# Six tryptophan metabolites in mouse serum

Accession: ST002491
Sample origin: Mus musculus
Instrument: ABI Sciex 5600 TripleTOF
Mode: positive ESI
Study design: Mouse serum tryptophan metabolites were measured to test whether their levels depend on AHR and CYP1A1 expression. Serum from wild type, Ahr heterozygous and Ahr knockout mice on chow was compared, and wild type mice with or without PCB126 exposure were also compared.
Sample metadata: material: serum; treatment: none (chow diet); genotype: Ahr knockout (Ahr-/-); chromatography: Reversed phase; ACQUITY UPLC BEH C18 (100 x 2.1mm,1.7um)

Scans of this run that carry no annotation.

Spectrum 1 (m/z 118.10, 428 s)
55.9339 23
56.9417 3
58.0648 100
59.0731 29
71.9279 26
72.9360 69
76.9286 8
89.9400 31

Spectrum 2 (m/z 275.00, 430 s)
144.0794 100
233.8494 32
274.9997 69

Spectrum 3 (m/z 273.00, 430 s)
67.0529 19
69.0683 10
95.0866 11
116.0505 19
141.0709 34
153.0892 14
173.1380 53
201.1295 25
209.1502 100
255.1481 28

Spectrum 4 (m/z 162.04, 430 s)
70.0640 19
73.0285 100
116.0684 30
134.0641 7
144.0734 14

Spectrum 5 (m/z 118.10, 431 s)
55.9338 21
56.9417 3
58.0650 100
59.0722 30
59.9274 5
71.9288 31
72.0806 3
72.9367 63
76.9266 4
76.9325 3
89.9407 19

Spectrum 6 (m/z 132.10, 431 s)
51.0207 5
55.9358 12
62.9273 22
63.0239 4
71.9283 20
72.9373 65
73.9367 34
77.0380 15
78.0471 30
79.0509 16
89.0397 17
89.9405 15
90.0428 14
90.9033 100
90.9386 18
90.9529 5
91.0519 9
93.0576 4
103.9526 8
103.9582 4
104.0595 9
105.0697 29
113.9604 8
113.9713 4
115.0558 55
117.0564 98
130.0661 32

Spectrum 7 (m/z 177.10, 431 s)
55.9333 32
65.0383 9
71.9293 10
72.9368 10
72.9400 5
91.0560 6
94.8988 9
96.9601 9
117.9377 19
121.0242 13
135.9200 17
149.0221 100
159.0826 15

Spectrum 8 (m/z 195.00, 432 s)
77.0347 8
79.0555 15
93.0685 17
108.0511 36
121.0636 43
121.1042 57
136.0475 46
149.0960 11
163.0727 100
165.0607 11
165.0725 78
167.0689 34
177.0881 46

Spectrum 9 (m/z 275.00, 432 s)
55.9351 4
106.0699 5
130.0664 3
134.0910 100
190.0240 23
231.0535 14

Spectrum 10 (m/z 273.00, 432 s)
67.0533 47
91.0564 17
131.0890 26
133.1027 40
134.0886 13
144.0387 28
155.0849 57
173.1329 15
191.1490 16
201.1204 33
209.1533 100

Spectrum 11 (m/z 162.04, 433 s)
70.0665 23
72.0436 5
73.0284 100
88.0750 6
92.0533 6
116.0713 41
146.0992 5

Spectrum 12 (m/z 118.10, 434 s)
55.9336 17
56.9434 5
58.0646 100
59.0733 23
59.9361 2
71.9284 29
72.9365 65
76.9268 4
89.9368 25
91.0518 4
93.0603 5

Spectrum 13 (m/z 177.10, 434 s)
55.9371 9
65.0348 2
65.0399 3
71.9268 6
77.0365 2
78.0432 10
79.0539 7
89.9376 4
91.0512 10
94.8978 4
104.0560 26
117.9347 8
130.0623 19
131.0686 100
135.9279 3
149.0234 26

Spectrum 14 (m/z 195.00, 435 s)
77.0383 28
93.0671 20
121.0816 23
133.0640 36
163.0673 100
163.0890 27
167.0634 40

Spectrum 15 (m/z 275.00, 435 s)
91.0512 3
95.0459 10
130.0627 16
130.0690 26
131.0704 12
134.0891 88
148.9883 88
161.1434 13
176.9951 27
190.0135 100
202.9965 10
219.0910 10
231.0023 16
231.0484 26
233.9508 5
256.8600 16

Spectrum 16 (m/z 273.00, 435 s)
67.0497 2
67.0569 5
91.0533 43
93.0644 5
95.0496 10
105.0731 21
107.0828 11
113.0539 14
119.0847 17
123.1194 3
130.0668 12
131.0777 6
133.1002 48
134.0879 21
137.9580 12
143.0846 37
146.9899 46
148.9676 13
151.1124 61
161.0963 38
163.1458 10
174.9924 3
175.0026 10
179.1054 65
182.9935 7
188.0131 96
197.1243 25
232.0051 56
255.1610 100

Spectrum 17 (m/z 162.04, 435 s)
55.9335 4
70.0634 4
70.0682 6
73.0291 100
91.0547 10
116.0696 63

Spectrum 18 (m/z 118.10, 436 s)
55.9332 19
58.0645 100
59.0728 14
71.9286 21
72.9362 62
76.9342 9
89.9377 17
91.0547 16

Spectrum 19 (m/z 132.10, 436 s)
51.0225 4
52.0284 5
55.9338 6
62.9284 11
65.0360 11
71.9293 20
72.9355 37
73.9357 36
77.0378 21
78.0440 12
79.0503 18
86.0925 2
89.0403 19
89.9386 8
90.0467 20
90.9026 100
90.9384 14
90.9778 8
103.0530 10
103.9644 17
104.0486 7
105.0632 7
105.0720 2
115.0531 42
117.0582 85
130.0644 51

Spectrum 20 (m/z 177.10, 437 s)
55.9349 3
77.0394 5
78.0415 3
104.0574 9
129.0551 4
130.0645 11
131.0676 100
149.0206 2

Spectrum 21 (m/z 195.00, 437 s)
81.9598 10
91.0538 7
93.0691 22
115.0535 8
121.0233 8
121.0707 58
163.0751 77
177.0842 20
177.0899 100

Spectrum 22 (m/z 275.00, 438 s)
67.0532 8
85.0306 28
86.0290 37
130.0614 46
143.0619 12
148.9911 55
176.9997 100
190.0087 55
190.0244 41
211.0745 15
256.9898 32

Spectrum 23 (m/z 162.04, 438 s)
70.0635 23
73.0275 100
77.0388 16
116.0651 12
116.0727 6
144.0684 13

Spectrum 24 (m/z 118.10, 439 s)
55.9368 8
58.0644 100
59.0719 30
59.9283 3
71.9274 6
72.9351 25
76.9311 4
116.0534 10

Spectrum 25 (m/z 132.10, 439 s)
51.0226 13
55.9328 14
62.9279 67
72.9324 100
73.9380 24
77.0380 45
86.0950 9
89.9385 18
90.9040 40
104.0512 39
117.0552 76

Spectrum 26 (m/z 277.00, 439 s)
234.0064 100

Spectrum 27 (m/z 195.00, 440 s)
69.0295 10
109.9919 26
119.0844 27
121.0743 20
131.0814 7
136.0453 100
149.0682 45
149.0970 11
152.0602 30
163.0760 39
177.0558 33
177.1019 24

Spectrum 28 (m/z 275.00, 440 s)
125.0576 56
140.0705 15
153.0565 46
229.0482 38
256.9838 60
257.1490 100

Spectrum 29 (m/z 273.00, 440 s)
67.0532 9
91.0591 20
153.0201 35
161.1037 27
197.1165 39
209.0539 20
211.0513 15
223.0435 31
223.0582 31
227.0254 21
227.0570 100
227.0966 11
255.1068 33
255.1576 78
256.0276 34

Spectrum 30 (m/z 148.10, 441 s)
77.0353 100

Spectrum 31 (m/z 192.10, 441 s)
56.9415 100

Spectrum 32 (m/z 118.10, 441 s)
55.9344 7
57.0576 3
58.0647 100
59.0724 25
71.9281 9
71.9350 3
72.9362 27
89.9398 6
98.9606 3
116.0592 3

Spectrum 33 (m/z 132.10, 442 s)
55.9341 16
71.9274 63
72.9368 100
89.9393 66
90.9024 41
90.9394 10
103.9580 11

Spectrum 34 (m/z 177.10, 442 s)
55.9342 11
65.0400 8
72.9414 14
91.0572 16
103.0611 14
121.0287 15
131.0662 35
135.0775 4
149.0216 100

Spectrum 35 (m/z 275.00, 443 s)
140.0473 3
195.0560 4
211.0210 12
227.0233 8
239.0254 100
257.0357 27

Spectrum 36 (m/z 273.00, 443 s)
79.0516 8
133.1005 57
151.1140 6
153.0219 17
191.0375 19
209.0493 92
227.0623 100
229.1135 55
256.0174 14

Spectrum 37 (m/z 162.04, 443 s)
57.9321 3
70.0637 7
73.0284 100
116.0728 43
147.0984 6

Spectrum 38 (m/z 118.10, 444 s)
55.9338 21
56.0508 2
58.0652 100
59.0728 32
59.9298 6
71.9273 33
72.9364 61
76.9319 7
89.9378 24

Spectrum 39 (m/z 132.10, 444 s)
51.0229 6
55.9343 43
62.9278 23
71.9272 47
72.9334 54
73.9373 42
89.9388 38
90.9037 100
90.9387 27
103.9599 18
113.9523 9
113.9609 9
117.0557 19

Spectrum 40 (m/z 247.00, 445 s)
229.1217 100
